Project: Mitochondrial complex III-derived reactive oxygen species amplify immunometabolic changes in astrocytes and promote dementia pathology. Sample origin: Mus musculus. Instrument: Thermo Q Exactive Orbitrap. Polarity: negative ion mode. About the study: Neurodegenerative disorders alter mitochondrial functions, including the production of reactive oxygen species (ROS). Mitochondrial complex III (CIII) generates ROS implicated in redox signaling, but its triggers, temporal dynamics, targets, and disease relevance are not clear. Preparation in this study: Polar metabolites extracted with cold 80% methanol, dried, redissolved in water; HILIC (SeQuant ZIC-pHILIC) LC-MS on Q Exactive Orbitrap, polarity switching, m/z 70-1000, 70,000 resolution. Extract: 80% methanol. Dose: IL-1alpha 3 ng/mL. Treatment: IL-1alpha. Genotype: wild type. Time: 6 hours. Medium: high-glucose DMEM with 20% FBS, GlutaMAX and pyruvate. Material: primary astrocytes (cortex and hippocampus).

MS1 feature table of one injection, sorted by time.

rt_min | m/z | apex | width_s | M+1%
15.74 | 227.101 | 1.6e5 | 28 | 11
15.74 | 325.065 | 1.4e5 | 28 | 17
15.74 | 347.060 | 7.7e4 | 27 | -
15.74 | 720.963 | 4.9e4 | 15 | -
15.74 | 460.998 | 3.9e4 | 24 | -
15.74 | 622.992 | 3.9e4 | 15 | -
15.74 | 531.108 | 2.8e4 | 15 | -
15.76 | 289.010 | 3.3e5 | 15 | -
15.76 | 287.110 | 2.5e5 | 25 | 19
15.76 | 601.010 | 1.6e5 | 15 | 22
15.76 | 243.075 | 1.5e5 | 27 | -
15.76 | 175.025 | 1.1e5 | 18 | -
15.76 | 363.021 | 9.7e4 | 27 | -
15.76 | 373.194 | 7.6e4 | 18 | -
15.76 | 185.090 | 6.1e4 | 21 | -
15.76 | 369.113 | 5.8e4 | 29 | -
15.76 | 289.511 | 5.6e4 | 15 | -
15.76 | 411.150 | 5.4e4 | 15 | -
15.76 | 241.086 | 4.9e4 | 32 | -
15.76 | 445.024 | 4.0e4 | 19 | -
15.76 | 115.051 | 3.9e4 | 257 | -
15.76 | 309.104 | 2.8e4 | 23 | -
15.76 | 438.082 | 2.8e4 | 15 | -
15.76 | 115.921 | 2.5e4 | 16 | -
15.79 | 319.063 | 2.1e5 | 24 | -
15.79 | 154.062 | 7.6e4 | 71 | -
15.79 | 348.983 | 3.5e4 | 13 | -
15.81 | 146.095 | 1.0e5 | 19 | -
15.81 | 698.987 | 9.2e4 | 14 | -
15.81 | 203.056 | 7.0e4 | 41 | -
15.81 | 482.980 | 4.5e4 | 30 | -
15.81 | 281.031 | 3.4e4 | 21 | -
15.81 | 458.948 | 2.7e4 | 28 | -
15.81 | 121.039 | 2.6e4 | 100 | -
15.83 | 204.033 | 1.9e5 | 23 | -
15.83 | 237.124 | 1.0e5 | 173 | -
15.83 | 385.016 | 9.8e4 | 25 | -
15.83 | 126.056 | 6.6e4 | 63 | -
15.83 | 307.080 | 5.7e4 | 95 | -
15.83 | 130.023 | 2.9e4 | 18 | -
